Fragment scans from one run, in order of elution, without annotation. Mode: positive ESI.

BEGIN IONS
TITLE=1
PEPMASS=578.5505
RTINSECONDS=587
86.095 7
238.247 8
284.259 6
424.411 7
425.414 5
464.476 6
532.540 23
533.558 8
575.373 12
578.550 100
END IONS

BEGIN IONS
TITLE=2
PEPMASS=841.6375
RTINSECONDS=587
227.202 1
228.206 1
255.229 1
311.292 1
312.298 1
837.683 3
838.691 3
839.689 1
841.638 100
END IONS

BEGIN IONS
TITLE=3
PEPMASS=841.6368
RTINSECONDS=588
227.202 1
228.206 1
255.235 1
256.233 1
311.294 1
312.298 1
837.672 2
838.688 3
839.686 1
841.637 100
END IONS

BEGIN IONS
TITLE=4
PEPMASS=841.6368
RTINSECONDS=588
227.196 1
255.231 1
256.231 1
284.265 2
309.280 1
311.289 1
837.449 1
837.679 2
838.682 2
841.636 100
END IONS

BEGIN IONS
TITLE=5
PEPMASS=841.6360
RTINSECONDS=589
108.075 2
227.201 3
228.211 2
255.234 2
285.270 2
309.286 2
445.251 2
837.668 6
838.682 10
841.638 100
END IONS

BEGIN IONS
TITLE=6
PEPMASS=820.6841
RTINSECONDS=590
96.081 6
211.136 7
227.200 20
255.222 9
256.236 5
283.266 17
309.197 5
309.266 7
565.436 5
820.683 100
END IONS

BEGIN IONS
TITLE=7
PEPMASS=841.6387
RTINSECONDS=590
284.265 3
311.296 3
312.295 3
525.382 2
557.357 2
641.470 2
837.694 2
838.541 1
838.676 3
841.637 100
END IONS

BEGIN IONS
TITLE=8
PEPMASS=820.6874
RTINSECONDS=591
145.100 4
227.197 9
255.231 24
283.263 7
284.269 5
309.280 12
311.292 18
312.290 6
595.436 4
820.686 100
END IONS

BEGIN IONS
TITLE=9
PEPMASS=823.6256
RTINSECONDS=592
227.198 3
255.231 2
309.276 2
311.294 5
325.295 2
792.017 1
807.752 2
820.688 19
821.692 10
823.624 100
END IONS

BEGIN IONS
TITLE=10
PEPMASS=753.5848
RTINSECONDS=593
132.101 1
225.183 1
242.209 1
283.262 1
312.296 1
373.226 1
525.377 1
742.582 1
751.486 1
753.585 100
END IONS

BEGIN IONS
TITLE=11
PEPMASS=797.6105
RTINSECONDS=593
255.235 1
284.266 1
311.288 1
793.501 1
793.556 1
793.652 21
794.490 2
794.659 18
795.659 6
797.610 100
END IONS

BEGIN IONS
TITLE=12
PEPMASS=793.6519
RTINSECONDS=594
95.084 1
227.201 5
228.205 2
255.231 3
275.111 1
311.296 4
312.300 2
673.108 1
791.548 2
793.654 100
END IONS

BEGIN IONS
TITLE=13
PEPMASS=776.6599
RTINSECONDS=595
198.981 8
227.199 32
228.204 10
255.231 22
283.265 17
284.270 15
285.690 7
311.290 33
312.300 23
776.659 100
END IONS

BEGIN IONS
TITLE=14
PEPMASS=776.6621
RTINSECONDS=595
227.202 16
255.232 21
256.235 6
283.265 8
284.267 5
309.280 10
311.294 29
312.301 11
774.580 4
776.661 100
END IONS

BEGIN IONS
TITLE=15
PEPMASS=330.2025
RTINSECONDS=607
124.087 69
148.085 19
165.112 44
207.123 100
230.138 17
236.879 21
282.879 18
289.186 15
313.890 17
330.202 27
END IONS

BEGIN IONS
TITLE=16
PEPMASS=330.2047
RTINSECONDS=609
204.882 20
207.125 36
222.886 16
226.894 60
227.891 15
264.871 17
266.870 26
282.882 93
284.885 100
286.889 28
END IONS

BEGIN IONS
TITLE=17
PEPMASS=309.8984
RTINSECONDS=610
116.873 44
167.887 27
202.894 26
223.883 29
226.879 41
228.876 36
262.884 56
284.886 34
286.881 100
288.883 47
END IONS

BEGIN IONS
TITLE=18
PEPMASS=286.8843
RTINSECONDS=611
116.971 30
190.872 35
208.885 100
225.894 39
226.894 74
264.876 34
280.888 34
281.881 30
282.883 55
284.879 34
END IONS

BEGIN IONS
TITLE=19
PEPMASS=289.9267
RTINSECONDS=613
190.872 33
204.879 39
215.900 43
222.888 34
226.891 100
244.886 33
254.886 40
282.883 96
284.884 73
286.882 48
END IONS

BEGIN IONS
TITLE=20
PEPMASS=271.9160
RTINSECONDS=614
84.960 44
133.970 24
174.900 36
192.912 37
210.922 91
228.929 31
230.886 17
238.919 28
248.902 67
266.908 100
END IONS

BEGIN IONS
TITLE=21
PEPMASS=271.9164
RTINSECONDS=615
84.959 59
102.971 25
146.910 18
182.923 17
192.912 38
210.921 42
230.886 19
248.906 52
249.900 26
266.913 100
END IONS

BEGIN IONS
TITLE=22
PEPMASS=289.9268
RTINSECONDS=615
210.923 26
222.882 22
226.893 43
248.901 32
254.885 20
255.916 24
266.912 100
282.884 45
284.881 23
284.921 24
END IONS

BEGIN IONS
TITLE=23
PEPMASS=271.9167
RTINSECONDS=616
84.960 78
156.888 21
174.900 18
192.910 39
210.924 45
228.930 43
230.889 23
238.916 43
248.910 18
266.913 100
END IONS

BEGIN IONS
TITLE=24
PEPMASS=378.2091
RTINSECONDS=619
153.000 10
181.033 7
226.896 8
333.149 12
335.168 31
337.186 17
353.182 25
354.204 9
355.192 100
356.195 18
END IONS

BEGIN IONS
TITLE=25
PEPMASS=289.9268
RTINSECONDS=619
133.969 20
190.868 35
208.880 32
209.880 24
215.901 29
226.894 100
245.970 50
254.886 39
266.911 31
282.880 52
END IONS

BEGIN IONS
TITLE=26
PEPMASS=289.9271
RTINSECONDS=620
133.972 22
179.882 34
180.893 37
190.870 24
208.880 48
210.922 28
215.906 34
226.895 81
264.867 34
282.884 100
END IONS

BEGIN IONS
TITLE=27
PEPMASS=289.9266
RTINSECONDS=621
84.959 21
133.968 21
180.893 17
197.889 22
208.880 19
219.880 16
226.893 100
227.895 15
246.864 14
282.886 32
END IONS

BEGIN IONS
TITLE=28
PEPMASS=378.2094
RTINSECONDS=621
151.977 12
277.052 10
331.134 10
335.170 100
336.169 18
337.183 12
353.179 35
354.178 13
355.193 93
356.195 46
END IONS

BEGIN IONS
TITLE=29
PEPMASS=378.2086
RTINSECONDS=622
179.052 10
215.053 12
332.873 9
335.167 38
336.170 15
337.183 20
353.176 14
354.189 10
355.192 100
356.195 37
END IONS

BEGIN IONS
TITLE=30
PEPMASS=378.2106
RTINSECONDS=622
151.015 9
226.891 9
314.858 13
333.166 12
335.167 82
337.183 19
353.178 15
354.180 15
355.195 100
356.198 24
END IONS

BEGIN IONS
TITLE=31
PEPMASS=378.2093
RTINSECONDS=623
140.999 9
203.051 8
333.169 6
335.165 41
336.171 15
337.181 21
353.185 21
355.193 100
356.193 17
357.202 8
END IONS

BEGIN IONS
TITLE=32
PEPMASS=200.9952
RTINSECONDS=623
112.945 24
114.970 62
116.976 29
131.974 24
132.968 34
134.983 28
146.960 31
158.962 100
176.982 30
177.977 50
END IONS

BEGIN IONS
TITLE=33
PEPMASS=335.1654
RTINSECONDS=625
141.001 20
155.013 24
164.999 22
248.850 24
253.881 20
269.085 22
281.869 20
283.110 30
333.153 56
335.164 100
END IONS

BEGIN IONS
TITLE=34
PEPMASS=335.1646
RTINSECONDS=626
155.986 19
197.894 25
200.868 17
226.896 20
227.201 31
243.067 16
282.103 16
282.885 22
333.149 27
335.166 100
END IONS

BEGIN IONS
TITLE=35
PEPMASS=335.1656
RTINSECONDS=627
108.960 59
138.984 57
165.000 80
178.000 53
184.985 95
226.890 100
271.100 63
282.877 89
298.354 55
333.165 82
END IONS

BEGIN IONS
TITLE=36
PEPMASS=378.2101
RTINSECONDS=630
168.994 4
189.008 4
333.167 4
335.167 47
336.167 13
337.182 17
353.183 12
354.178 4
355.192 100
356.194 31
END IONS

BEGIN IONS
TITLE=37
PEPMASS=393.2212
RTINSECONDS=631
130.978 24
138.984 29
149.021 27
294.765 22
309.152 24
325.148 24
327.159 25
347.190 100
348.189 35
365.198 46
END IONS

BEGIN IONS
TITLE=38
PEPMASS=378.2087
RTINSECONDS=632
138.986 5
227.203 6
333.153 9
334.157 8
335.166 41
336.172 16
337.186 17
353.178 14
355.192 100
356.196 23
END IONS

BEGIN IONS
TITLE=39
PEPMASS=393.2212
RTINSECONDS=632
149.022 24
212.049 14
307.138 17
325.150 17
327.158 13
329.179 47
334.159 16
347.188 100
348.192 40
365.196 81
END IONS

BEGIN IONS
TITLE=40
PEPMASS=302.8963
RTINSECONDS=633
213.884 35
215.901 29
226.894 36
251.885 49
253.882 100
254.887 32
276.895 31
279.888 37
280.890 29
281.873 61
END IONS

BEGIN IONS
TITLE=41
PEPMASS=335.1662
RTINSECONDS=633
180.887 27
201.027 27
207.080 20
213.032 25
223.005 19
226.891 35
239.061 17
256.073 20
333.153 57
335.163 100
END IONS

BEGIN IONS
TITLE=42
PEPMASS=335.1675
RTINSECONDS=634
151.990 14
215.030 14
226.891 17
227.198 22
253.882 18
282.884 17
297.122 14
309.874 22
333.156 46
335.167 100
END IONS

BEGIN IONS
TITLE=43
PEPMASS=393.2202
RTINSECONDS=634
140.996 43
149.024 31
269.081 33
325.147 64
327.178 79
329.177 54
345.197 46
347.189 100
348.188 41
365.199 71
END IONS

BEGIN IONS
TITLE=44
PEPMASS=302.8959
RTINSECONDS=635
181.894 16
213.884 17
235.869 25
251.885 41
253.878 100
254.884 44
276.895 30
281.877 50
282.885 16
301.125 19
END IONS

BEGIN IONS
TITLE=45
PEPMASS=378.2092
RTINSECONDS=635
333.149 5
334.161 5
335.168 36
336.173 9
337.183 16
338.183 5
353.188 18
355.194 100
356.195 20
375.219 5
END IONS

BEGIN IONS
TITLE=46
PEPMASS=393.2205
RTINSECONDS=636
140.996 15
149.024 21
307.139 18
327.167 31
329.177 39
336.169 22
345.196 14
347.184 100
348.189 16
365.194 30
END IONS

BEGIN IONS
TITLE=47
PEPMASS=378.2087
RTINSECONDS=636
332.862 5
333.163 4
335.167 35
336.168 11
337.185 16
353.179 16
354.172 5
355.193 100
356.195 28
375.223 5
END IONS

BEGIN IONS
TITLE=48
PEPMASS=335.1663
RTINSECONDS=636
113.966 11
166.002 14
180.021 9
205.981 11
227.205 16
254.888 12
280.898 11
289.875 15
333.147 32
335.167 100
END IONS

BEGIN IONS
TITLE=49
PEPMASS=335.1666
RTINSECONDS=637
152.997 23
165.003 24
203.052 23
252.845 17
271.863 17
282.882 34
309.868 19
332.135 22
333.154 50
335.167 100
END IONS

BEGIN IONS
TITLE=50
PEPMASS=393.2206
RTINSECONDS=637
165.042 15
191.001 17
297.122 12
325.142 13
329.171 41
330.183 16
347.189 100
348.188 20
365.196 42
366.194 14
END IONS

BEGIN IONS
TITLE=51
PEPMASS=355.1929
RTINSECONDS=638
149.960 15
205.985 16
241.858 15
259.870 15
270.083 16
283.100 23
291.862 17
331.857 100
333.851 19
336.170 29
END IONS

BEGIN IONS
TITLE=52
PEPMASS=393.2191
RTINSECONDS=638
149.024 14
179.051 12
327.156 39
329.181 28
336.173 11
347.186 100
348.188 18
348.892 11
365.200 13
366.208 10
END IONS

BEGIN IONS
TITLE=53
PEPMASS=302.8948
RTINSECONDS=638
179.885 38
208.881 43
213.888 36
215.902 35
226.892 100
251.882 46
253.878 70
254.889 37
280.864 34
281.877 37
END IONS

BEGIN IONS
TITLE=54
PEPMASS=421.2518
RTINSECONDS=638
155.013 22
336.178 30
337.178 29
353.178 34
355.190 100
356.198 34
357.207 75
358.209 21
375.218 61
393.226 30
END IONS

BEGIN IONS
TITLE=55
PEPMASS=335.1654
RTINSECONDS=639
138.984 16
165.000 16
178.979 10
179.979 13
208.882 13
226.895 19
252.080 11
282.887 15
333.153 52
335.165 100
END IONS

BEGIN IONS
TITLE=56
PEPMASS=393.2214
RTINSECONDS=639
149.023 34
165.036 22
167.032 16
327.165 31
329.178 56
330.175 18
345.191 18
347.187 100
348.194 28
365.201 58
END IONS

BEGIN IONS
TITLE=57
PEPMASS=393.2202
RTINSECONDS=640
149.020 26
226.892 27
327.160 40
329.176 69
330.183 24
347.188 100
348.196 39
349.184 23
365.197 97
366.201 26
END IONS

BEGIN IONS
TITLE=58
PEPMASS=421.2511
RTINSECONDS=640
140.998 16
146.987 19
159.972 15
333.153 15
335.169 33
355.194 85
356.203 16
357.211 33
375.223 100
393.227 35
END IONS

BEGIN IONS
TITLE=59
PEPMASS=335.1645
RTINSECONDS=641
172.872 8
199.008 8
219.878 7
226.895 14
227.198 9
281.875 11
282.884 11
309.867 13
333.152 19
335.166 100
END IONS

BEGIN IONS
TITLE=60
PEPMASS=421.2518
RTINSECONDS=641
169.013 22
171.976 21
201.019 13
335.167 43
339.197 14
355.191 100
356.190 15
357.206 91
375.218 63
393.233 13
END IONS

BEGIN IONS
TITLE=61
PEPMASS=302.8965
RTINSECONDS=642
190.874 19
215.903 25
224.900 18
226.891 64
231.897 22
251.885 29
253.881 100
254.891 44
276.895 29
281.873 22
END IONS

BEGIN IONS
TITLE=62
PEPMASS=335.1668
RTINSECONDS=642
159.983 15
165.001 32
179.879 20
189.004 21
207.085 23
214.035 13
273.089 14
330.874 21
333.148 52
335.170 100
END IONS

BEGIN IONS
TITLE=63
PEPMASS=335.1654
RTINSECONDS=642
140.997 8
159.011 8
164.998 7
186.017 7
224.878 8
226.894 10
237.056 7
331.137 7
333.154 36
335.168 100
END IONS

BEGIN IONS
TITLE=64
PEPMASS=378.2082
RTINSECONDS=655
151.991 5
333.154 5
335.167 37
336.170 11
337.184 15
353.180 18
354.184 6
355.192 100
356.194 28
375.222 8
END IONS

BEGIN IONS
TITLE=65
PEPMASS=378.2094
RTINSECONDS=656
165.034 5
333.158 6
335.165 39
336.170 12
337.180 20
353.178 14
354.199 6
355.192 100
356.196 26
357.192 6
END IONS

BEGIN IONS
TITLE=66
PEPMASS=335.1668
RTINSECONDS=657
164.999 22
173.998 25
177.037 27
201.860 22
227.050 22
240.898 18
254.883 24
285.884 18
333.151 56
335.167 100
END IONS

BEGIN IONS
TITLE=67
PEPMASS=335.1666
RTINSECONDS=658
151.990 15
165.036 25
174.999 12
196.015 12
215.053 11
224.888 14
225.045 10
227.201 12
333.156 30
335.166 100
END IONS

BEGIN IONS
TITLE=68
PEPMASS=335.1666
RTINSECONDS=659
138.980 17
151.017 11
165.002 11
207.087 13
226.894 18
246.924 11
281.781 13
333.116 12
333.149 38
335.166 100
END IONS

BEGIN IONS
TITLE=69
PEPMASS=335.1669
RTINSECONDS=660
126.983 31
226.893 44
227.198 38
267.086 37
283.120 28
303.864 33
329.880 27
331.143 29
333.162 75
335.167 100
END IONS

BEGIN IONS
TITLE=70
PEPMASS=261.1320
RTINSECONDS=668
111.985 13
122.106 14
131.975 19
158.074 12
168.925 13
207.051 16
217.076 18
237.944 23
242.880 13
261.128 100
END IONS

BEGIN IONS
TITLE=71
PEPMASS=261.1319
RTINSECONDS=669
102.020 9
115.958 9
129.067 8
135.007 11
159.964 13
187.078 9
214.933 10
237.906 12
258.927 10
261.133 100
END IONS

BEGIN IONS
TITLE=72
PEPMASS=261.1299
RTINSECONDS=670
107.086 92
115.052 56
119.998 62
126.962 70
142.980 52
236.951 86
237.051 70
239.065 100
254.849 54
254.895 65
END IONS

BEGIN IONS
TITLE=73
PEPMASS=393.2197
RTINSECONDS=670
149.021 41
152.998 24
167.037 22
329.181 40
330.169 27
345.204 25
347.187 100
348.876 28
365.195 78
366.200 32
END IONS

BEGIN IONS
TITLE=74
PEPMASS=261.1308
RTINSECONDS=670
79.051 12
97.968 13
130.980 12
143.993 12
203.009 19
208.965 15
237.005 14
237.945 18
238.045 13
261.129 100
END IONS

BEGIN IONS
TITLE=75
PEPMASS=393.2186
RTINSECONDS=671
138.981 13
149.024 46
325.151 13
327.162 23
327.198 13
347.188 100
348.186 16
349.200 12
354.192 21
365.201 22
END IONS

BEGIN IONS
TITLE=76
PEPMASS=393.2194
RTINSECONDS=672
133.968 20
138.988 25
149.024 32
329.170 45
345.188 31
347.187 100
365.198 24
371.199 22
385.755 18
391.192 18
END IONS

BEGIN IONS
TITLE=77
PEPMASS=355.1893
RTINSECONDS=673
81.069 41
230.144 48
243.064 28
300.144 28
312.867 25
321.855 24
331.852 41
350.878 26
353.233 29
355.191 100
END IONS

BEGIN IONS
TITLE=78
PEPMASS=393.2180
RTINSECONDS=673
138.982 23
149.027 51
160.987 24
301.141 25
327.153 26
329.175 49
336.183 24
345.200 29
347.192 100
365.103 24
END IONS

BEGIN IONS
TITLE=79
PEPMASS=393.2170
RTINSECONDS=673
149.022 94
151.019 21
202.001 26
321.001 21
329.176 45
331.149 19
347.190 83
348.191 36
365.202 100
367.198 25
END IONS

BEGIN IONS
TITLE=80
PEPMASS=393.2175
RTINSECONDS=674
133.970 12
149.023 15
151.022 12
179.044 12
329.174 29
347.189 100
354.187 11
365.195 21
366.197 13
370.217 15
END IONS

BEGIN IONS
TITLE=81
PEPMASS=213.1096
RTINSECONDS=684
85.103 19
88.909 12
90.904 24
128.982 15
149.936 37
151.094 16
155.023 19
164.979 12
206.985 13
213.109 100
END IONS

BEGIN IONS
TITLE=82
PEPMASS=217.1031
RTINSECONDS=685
75.026 9
108.957 9
110.070 11
119.091 11
130.973 7
133.925 5
162.131 6
171.984 10
198.141 11
217.101 100
END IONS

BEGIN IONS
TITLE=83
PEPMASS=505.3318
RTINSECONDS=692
165.089 4
174.132 5
285.830 7
303.061 6
313.270 6
363.278 5
425.135 5
500.123 5
503.317 12
505.332 100
END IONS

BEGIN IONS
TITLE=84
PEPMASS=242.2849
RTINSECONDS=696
81.030 7
85.064 6
85.100 7
123.118 13
143.832 14
176.956 7
209.022 6
239.171 6
240.129 6
242.285 100
END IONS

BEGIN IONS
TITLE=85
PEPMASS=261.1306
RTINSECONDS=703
95.082 8
96.086 10
224.149 8
225.879 11
226.891 7
231.899 8
236.873 8
242.164 5
259.248 5
261.131 100
END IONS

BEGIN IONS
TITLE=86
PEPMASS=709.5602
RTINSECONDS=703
86.096 5
97.098 2
184.074 44
185.075 4
186.080 2
367.737 2
705.594 2
706.586 3
706.625 2
709.559 100
END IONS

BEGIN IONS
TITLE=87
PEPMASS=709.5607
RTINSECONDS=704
81.068 2
124.999 3
184.074 56
185.078 9
534.529 3
692.660 2
705.588 3
706.600 7
707.596 5
709.560 100
END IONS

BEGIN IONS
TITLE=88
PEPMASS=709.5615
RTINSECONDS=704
184.073 40
185.077 10
185.133 2
227.198 3
255.231 2
283.264 2
538.522 2
692.652 2
706.597 8
709.561 100
END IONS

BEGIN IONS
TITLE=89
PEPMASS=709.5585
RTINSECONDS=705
83.085 2
125.000 3
184.073 41
185.075 3
313.268 2
536.536 4
706.595 3
707.436 2
707.597 3
709.560 100
END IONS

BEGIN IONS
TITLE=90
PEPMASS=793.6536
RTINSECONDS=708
87.043 2
184.074 5
191.117 2
229.156 2
281.992 3
284.263 2
311.284 2
312.300 5
538.514 2
793.651 100
END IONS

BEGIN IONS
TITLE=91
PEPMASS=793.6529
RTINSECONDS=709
134.099 2
154.096 2
159.146 2
185.076 2
227.203 4
267.171 2
311.294 2
538.505 3
553.538 2
793.654 100
END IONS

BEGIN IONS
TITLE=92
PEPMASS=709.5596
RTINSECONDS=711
125.001 1
184.073 15
185.077 3
255.227 1
313.272 1
692.663 1
693.649 1
706.596 2
707.456 2
709.560 100
END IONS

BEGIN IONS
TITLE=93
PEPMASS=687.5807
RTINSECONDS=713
81.068 6
101.060 7
227.201 100
228.202 7
255.232 81
256.232 6
283.264 68
284.264 14
311.294 75
685.499 6
END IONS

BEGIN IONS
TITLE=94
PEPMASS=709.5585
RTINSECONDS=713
124.999 1
149.095 1
184.073 11
185.074 1
255.230 1
534.517 1
692.651 1
706.600 2
707.619 1
709.559 100
END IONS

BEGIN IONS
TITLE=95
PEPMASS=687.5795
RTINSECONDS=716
121.101 10
227.199 86
228.201 17
255.229 58
256.236 14
283.263 63
311.294 100
312.287 12
379.271 7
684.641 7
END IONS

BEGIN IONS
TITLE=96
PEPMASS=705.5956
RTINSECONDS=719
124.999 8
184.074 100
227.201 11
255.231 9
283.260 9
311.294 17
312.297 7
563.509 13
703.494 5
705.588 18
END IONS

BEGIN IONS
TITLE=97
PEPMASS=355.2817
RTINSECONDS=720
102.088 10
117.073 15
119.091 11
133.975 13
154.017 16
155.072 11
314.134 13
330.811 12
331.774 11
355.278 100
END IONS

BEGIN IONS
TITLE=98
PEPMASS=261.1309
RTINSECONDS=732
120.982 7
137.966 4
153.984 9
193.981 9
199.175 4
213.088 7
249.904 4
256.885 7
259.115 3
261.129 100
END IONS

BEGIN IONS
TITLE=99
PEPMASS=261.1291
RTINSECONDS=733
80.048 10
98.987 6
101.057 10
115.984 10
119.082 7
226.893 6
231.896 24
234.889 12
236.880 13
261.128 100
END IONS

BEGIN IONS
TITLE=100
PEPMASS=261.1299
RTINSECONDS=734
208.891 8
226.892 7
234.906 6
236.880 7
239.062 6
249.882 6
249.904 7
254.877 7
259.125 11
261.131 100
END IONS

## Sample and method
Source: Homo sapiens
MS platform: maXis
Preparation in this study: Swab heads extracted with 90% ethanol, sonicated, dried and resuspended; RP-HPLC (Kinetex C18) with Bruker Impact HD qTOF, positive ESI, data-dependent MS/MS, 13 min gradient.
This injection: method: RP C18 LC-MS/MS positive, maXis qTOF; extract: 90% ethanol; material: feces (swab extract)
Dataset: AMG 500 antibiotics 09222016
Accession: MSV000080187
